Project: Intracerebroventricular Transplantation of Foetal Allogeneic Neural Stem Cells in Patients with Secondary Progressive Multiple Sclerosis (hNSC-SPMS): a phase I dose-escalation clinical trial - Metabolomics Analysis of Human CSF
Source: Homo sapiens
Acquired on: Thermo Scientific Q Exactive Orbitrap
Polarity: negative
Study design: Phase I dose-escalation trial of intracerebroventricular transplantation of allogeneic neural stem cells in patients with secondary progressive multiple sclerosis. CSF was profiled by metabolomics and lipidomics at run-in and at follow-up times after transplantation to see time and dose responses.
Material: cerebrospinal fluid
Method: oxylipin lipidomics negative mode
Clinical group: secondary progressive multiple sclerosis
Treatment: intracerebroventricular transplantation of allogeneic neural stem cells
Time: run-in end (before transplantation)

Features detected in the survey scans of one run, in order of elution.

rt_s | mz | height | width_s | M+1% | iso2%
241 | 345.068 | 1.1e5 | 2 | - | -
241 | 257.212 | 5.8e4 | 3 | - | -
241 | 166.086 | 3.8e4 | 57 | - | -
241 | 493.069 | 3.4e4 | 4 | - | -
241 | 411.202 | 2.1e4 | 2 | - | -
242 | 687.318 | 1.1e5 | 5 | 53 | 14
242 | 159.008 | 8.3e4 | 3 | - | -
242 | 239.023 | 8.2e4 | 2 | - | -
242 | 458.001 | 7.8e4 | 3 | 24 | -
242 | 414.323 | 6.7e4 | 4 | - | -
242 | 380.281 | 6.4e4 | 4 | - | -
242 | 315.660 | 6.1e4 | 2 | - | -
242 | 225.111 | 6.0e4 | 2 | - | -
242 | 223.375 | 5.9e4 | 2 | - | -
242 | 282.995 | 5.8e4 | 3 | - | -
242 | 458.968 | 5.7e4 | 2 | - | -
242 | 367.014 | 5.2e4 | 2 | - | -
242 | 277.144 | 5.2e4 | 3 | - | -
242 | 226.007 | 4.9e4 | 3 | - | -
242 | 157.122 | 4.8e4 | 3 | - | -
242 | 227.004 | 4.3e4 | 2 | - | -
242 | 341.179 | 3.0e4 | 2 | - | -
242 | 407.265 | 3.0e4 | 2 | - | -
242 | 325.238 | 2.7e4 | 4 | - | -
242 | 179.074 | 2.5e4 | 2 | - | -
242 | 403.048 | 2.5e4 | 3 | - | -
242 | 139.050 | 2.3e4 | 6 | - | -
242 | 205.108 | 2.2e4 | 10 | - | -
242 | 297.581 | 2.6e5 | 2 | - | -
242 | 301.041 | 2.4e5 | 2 | - | -
242 | 316.057 | 2.3e5 | 2 | - | -
242 | 296.511 | 2.2e5 | 2 | - | -
242 | 381.053 | 1.6e5 | 2 | 31 | 29
242 | 133.068 | 1.6e5 | 2 | - | -
242 | 680.076 | 1.2e5 | 2 | 59 | 33
242 | 416.002 | 1.1e5 | 2 | 35 | 21
242 | 138.026 | 8.8e4 | 3 | - | -
242 | 413.003 | 7.7e4 | 3 | 31 | 41
242 | 314.490 | 5.6e4 | 2 | - | -
242 | 151.078 | 5.2e4 | 1 | - | -
242 | 222.679 | 5.1e4 | 3 | - | -
242 | 281.016 | 4.7e4 | 2 | - | -
242 | 302.985 | 4.7e4 | 3 | - | -
242 | 287.223 | 4.3e4 | 3 | - | -
242 | 455.985 | 4.2e4 | 2 | - | -
242 | 284.974 | 4.1e4 | 2 | - | -
242 | 127.038 | 3.7e4 | 9 | - | -
242 | 343.053 | 3.7e4 | 2 | - | -
242 | 353.049 | 3.3e4 | 3 | - | -
242 | 456.968 | 3.1e4 | 2 | - | -
242 | 341.074 | 2.6e4 | 2 | - | -
242 | 431.317 | 2.2e4 | 3 | - | -
242 | 427.032 | 2.0e4 | 3 | - | -
242 | 558.017 | 1.6e5 | 3 | 34 | 20
242 | 317.054 | 1.4e5 | 3 | 14 | -
242 | 240.064 | 1.1e5 | 4 | - | -
242 | 216.124 | 4.4e4 | 56 | - | -
242 | 264.983 | 4.4e4 | 2 | - | -
242 | 452.970 | 3.3e4 | 1 | - | -
242 | 455.969 | 3.1e4 | 2 | - | -
242 | 333.138 | 2.8e4 | 3 | - | -
242 | 142.050 | 2.4e4 | 36 | - | -
242 | 403.110 | 2.3e4 | 4 | - | -
242 | 114.018 | 2.1e4 | 43 | - | -
243 | 451.023 | 9.6e4 | 2 | 25 | 22
243 | 435.296 | 7.1e4 | 2 | - | -
243 | 389.255 | 3.6e4 | 4 | - | -
243 | 226.987 | 3.3e4 | 2 | - | -
243 | 175.097 | 2.3e4 | 11 | - | -
243 | 525.041 | 2.0e4 | 3 | - | -
243 | 107.024 | 2.0e4 | 38 | - | -
243 | 127.038 | 2.5e4 | 8 | - | -
243 | 211.170 | 2.4e4 | 2 | - | -
243 | 437.291 | 2.4e5 | 2 | 26 | -
243 | 391.285 | 2.1e5 | 2 | 24 | -
243 | 459.273 | 8.2e4 | 2 | 37 | -
244 | 485.020 | 3.1e4 | 2 | - | -
244 | 495.049 | 2.1e5 | 2 | 41 | 25
244 | 449.043 | 1.3e5 | 2 | 37 | 23
244 | 312.507 | 4.1e4 | 2 | - | -
244 | 296.519 | 2.3e4 | 1 | - | -
245 | 223.376 | 5.7e4 | 5 | - | -
245 | 222.684 | 2.7e4 | 5 | - | -
245 | 130.982 | 2.0e4 | 20 | - | -
246 | 277.181 | 7.0e4 | 2 | - | -
246 | 371.244 | 5.7e4 | 2 | - | -
246 | 315.181 | 5.0e4 | 2 | - | -
246 | 397.223 | 9.1e4 | 2 | - | -
246 | 215.165 | 9.0e4 | 4 | - | -
246 | 239.165 | 2.7e4 | 4 | - | -
247 | 300.026 | 3.1e5 | 4 | 6 | 9
247 | 569.171 | 6.2e4 | 2 | 34 | -
247 | 367.014 | 3.2e4 | 3 | - | -
247 | 238.671 | 1.9e4 | 5 | - | -
247 | 309.207 | 3.1e5 | 2 | 22 | -
247 | 301.023 | 2.2e5 | 4 | - | -
247 | 285.207 | 1.7e5 | 2 | 18 | -
247 | 419.051 | 9.9e4 | 2 | 34 | 17
247 | 255.160 | 9.3e4 | 3 | 16 | -
247 | 315.022 | 7.8e4 | 3 | - | -
